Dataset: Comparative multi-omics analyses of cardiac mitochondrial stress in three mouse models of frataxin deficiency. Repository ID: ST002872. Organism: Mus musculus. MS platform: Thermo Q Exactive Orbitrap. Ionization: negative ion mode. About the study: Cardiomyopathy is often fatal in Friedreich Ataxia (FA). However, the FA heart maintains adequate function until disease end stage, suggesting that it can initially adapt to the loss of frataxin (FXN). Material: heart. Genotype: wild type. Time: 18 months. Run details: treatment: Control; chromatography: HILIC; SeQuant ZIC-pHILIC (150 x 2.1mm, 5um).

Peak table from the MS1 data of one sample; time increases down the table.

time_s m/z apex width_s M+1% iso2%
838 753.085 4.4e4 15 - -
838 304.078 3.2e4 9 - -
838 172.025 2.2e4 55 - -
838 217.072 2.2e4 10 - -
838 629.534 2.2e4 12 - -
838 126.003 2.1e4 6 - -
839 152.002 1.8e5 13 - -
839 332.969 3.1e4 12 - -
839 88.012 2.5e4 71 - -
840 254.991 2.6e5 13 9 -
841 340.968 3.3e4 10 - -
841 381.985 2.8e4 7 - -
843 262.963 2.2e5 22 - -
843 393.008 1.4e5 23 10 -
843 282.963 9.9e4 13 - -
843 370.979 8.9e4 11 - -
843 232.952 8.7e4 14 - -
843 340.940 7.6e4 17 - -
843 127.004 6.7e4 17 - -
843 284.911 5.4e4 12 - -
843 362.997 4.8e4 10 - -
843 206.031 4.3e4 20 - -
843 554.123 3.0e4 11 - -
843 222.008 2.3e4 7 - -
844 118.999 2.9e5 13 - -
844 226.942 1.9e5 16 - -
844 288.959 7.9e4 17 - -
844 324.919 4.1e4 16 - -
844 118.918 4.0e4 36 - -
844 304.945 3.2e4 16 - -
844 395.023 2.6e4 8 - -
844 342.929 2.3e4 13 - -
844 287.963 2.1e4 17 - -
845 403.556 5.4e4 16 51 -
845 366.937 5.1e4 19 - -
845 206.968 5.0e4 15 - -
845 310.930 3.6e4 29 - -
847 149.009 7.2e4 15 - -
847 325.071 3.7e4 12 - -
848 246.062 8.4e4 15 - -
848 89.027 2.1e4 25 - -
849 235.046 4.0e4 17 - -
849 161.009 3.2e4 36 - -
849 254.034 2.7e4 11 - -
851 216.928 1.9e5 34 - -
851 236.023 1.7e5 12 - -
851 240.018 7.8e4 11 - -
851 308.058 5.5e4 36 - -
851 336.887 4.9e4 31 - -
851 198.918 4.2e4 29 - -
851 119.031 2.5e4 7 - -
852 313.004 2.4e5 25 6 -
852 274.872 8.3e4 48 - -
852 312.008 6.5e4 20 - -
852 422.088 2.6e4 12 - -
852 253.924 2.3e4 16 - -
853 131.083 1.2e5 15 - -
853 390.981 1.1e5 24 - -
853 588.075 9.3e4 12 22 -
853 303.083 9.2e4 11 - -
853 275.089 7.3e4 12 - -
853 401.060 2.9e4 5 - -
855 234.914 9.3e4 20 - -
855 210.034 3.8e4 29 - -
855 389.985 2.6e4 19 - -
856 252.924 2.1e5 20 - -
856 260.976 1.2e5 33 - -
856 312.891 6.0e4 19 - -
856 114.936 5.8e4 5 - -
856 348.912 2.7e4 17 - -
856 175.946 2.6e4 20 - -
856 217.035 2.2e4 28 - -
856 394.907 2.1e4 27 - -
857 330.902 6.1e4 20 - -
857 192.911 3.9e4 49 - -
857 139.007 3.5e4 46 - -
857 410.880 2.3e4 51 - -
857 314.966 2.2e4 24 - -
859 332.031 2.5e5 17 21 -
859 665.069 1.5e5 15 23 -
859 298.931 6.6e4 34 - -
859 687.051 4.8e4 15 - -
859 282.957 4.6e4 19 - -
860 217.980 1.4e5 11 - -
860 195.906 1.2e5 51 - -
860 136.007 1.0e5 12 - -
860 204.015 7.1e4 20 - -
860 177.032 3.3e4 38 - -
860 196.903 3.2e4 47 - -
860 239.962 3.1e4 12 - -
860 273.883 3.0e4 32 - -
860 232.979 2.5e4 28 - -
860 100.986 2.2e4 38 - -
861 159.114 2.1e5 15 - -
861 261.073 1.7e5 12 9 -
861 318.512 3.5e4 15 - -
861 353.004 3.5e4 11 - -
861 154.018 3.3e4 12 - -
861 154.928 2.7e4 32 - -
861 279.073 2.2e4 11 - -
